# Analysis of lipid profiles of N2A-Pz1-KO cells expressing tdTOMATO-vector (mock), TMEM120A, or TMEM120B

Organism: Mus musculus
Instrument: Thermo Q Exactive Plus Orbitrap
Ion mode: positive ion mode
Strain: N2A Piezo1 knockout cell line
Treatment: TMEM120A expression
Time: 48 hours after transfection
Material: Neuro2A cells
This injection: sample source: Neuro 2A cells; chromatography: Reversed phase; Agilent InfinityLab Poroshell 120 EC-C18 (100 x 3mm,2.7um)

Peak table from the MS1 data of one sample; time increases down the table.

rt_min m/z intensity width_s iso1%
13.00 741.5417 1.4e5 9 -
13.00 735.5717 1.0e5 17 -
13.00 814.5211 1.0e5 10 -
13.00 710.5395 1.0e5 9 -
13.01 749.5503 4.7e5 14 -
13.01 732.9490 3.2e5 12 93
13.01 826.5583 2.2e5 9 49
13.01 780.5724 1.9e5 9 58
13.01 697.4773 1.8e5 10 -
13.01 470.3313 1.3e5 9 -
13.02 720.4430 4.2e5 6 -
13.02 849.5833 3.8e5 16 -
13.02 493.4071 3.6e5 8 -
13.02 591.5332 2.0e5 12 -
13.02 440.4090 1.4e5 10 -
13.02 640.4416 1.2e5 23 -
13.02 615.5013 1.2e5 9 -
13.03 425.3615 6.3e5 16 25
13.03 861.5437 3.5e5 10 -
13.03 665.6264 2.4e5 12 -
13.03 868.6253 2.2e5 17 71
13.03 856.5669 1.9e5 17 -
13.03 589.5544 1.6e5 12 -
13.03 676.4984 1.3e5 11 -
13.03 470.4195 1.3e5 8 -
13.03 713.4926 1.1e5 12 -
13.04 776.5414 6.8e5 14 45
13.04 688.4902 5.6e5 13 -
13.04 856.5886 3.0e5 13 -
13.04 762.5993 1.8e5 5 -
13.05 803.5782 3.0e5 13 45
13.05 810.6194 2.5e5 9 56
13.05 573.6071 1.6e5 16 -
13.06 860.5399 3.8e5 12 -
13.06 469.3280 3.6e5 7 -
13.06 740.5193 2.5e5 11 -
13.06 618.4018 1.4e5 6 -
13.06 398.3409 1.1e5 13 -
13.06 830.5507 5.2e5 13 46
13.06 664.6224 4.9e5 11 -
13.06 675.4942 2.9e5 13 -
13.06 776.5787 2.6e5 14 55
13.06 857.5923 1.5e5 8 -
13.06 656.4876 1.3e5 6 -
13.06 733.9517 1.2e5 12 -
13.06 895.5650 1.2e5 10 -
13.06 897.5831 1.1e5 10 -
13.06 574.6103 1.1e5 8 -
13.07 891.6132 1.3e5 9 -
13.07 632.2755 1.3e5 10 -
13.07 738.6053 1.2e5 4 -
13.07 714.4426 1.1e5 4 -
13.07 625.9671 8.9e4 17 -
13.08 762.5059 2.6e5 11 50
13.08 572.5028 2.6e5 7 -
13.08 802.5342 2.0e5 12 -
13.08 841.5667 2.0e5 10 -
13.08 590.5578 9.2e4 12 -
13.09 381.3718 2.5e5 10 36
13.09 618.9036 1.3e5 6 -
13.09 721.5445 1.1e5 13 -
13.09 426.4296 1.0e5 13 -
13.09 779.5973 9.0e4 12 -
13.09 786.5704 8.9e4 4 -
13.10 873.5834 8.8e5 11 69
13.10 836.5889 4.4e5 13 -
13.10 579.5338 4.1e5 14 -
13.10 894.6050 4.0e5 16 -
13.10 716.0455 2.2e5 7 99
13.10 877.5784 2.0e5 12 -
13.10 614.5580 1.8e5 6 -
13.11 782.5575 5.1e5 11 -
13.11 793.6409 3.1e5 10 60
13.11 692.5483 1.9e5 11 -
13.11 630.4714 1.8e5 12 52
13.11 584.5882 1.6e5 7 -
13.11 618.5524 1.4e5 18 -
13.11 751.5466 1.3e5 22 -
13.11 727.0370 1.3e5 4 88
13.11 653.6261 1.2e5 12 -
13.11 631.4094 1.0e5 6 -
13.12 785.5670 2.0e5 10 -
13.12 918.6045 1.4e5 23 -
13.13 717.5268 2.8e5 8 -
13.13 890.6092 2.0e5 13 -
13.13 911.5605 8.4e5 16 59
13.13 613.5543 3.5e5 9 -
13.13 807.6568 3.3e5 10 56
13.13 895.6083 2.6e5 11 40
13.13 652.6225 2.2e5 9 -
13.13 682.6335 2.1e5 13 43
13.13 822.5627 1.9e5 10 -
13.13 396.4191 1.8e5 12 -
13.13 383.3511 1.3e5 12 -
13.13 804.6100 1.1e5 7 -
13.13 723.4922 1.1e5 5 -
13.13 705.9382 9.5e4 5 -
13.14 830.5676 4.2e5 9 45
13.14 617.5490 3.9e5 13 -
13.14 774.5623 3.6e5 15 -
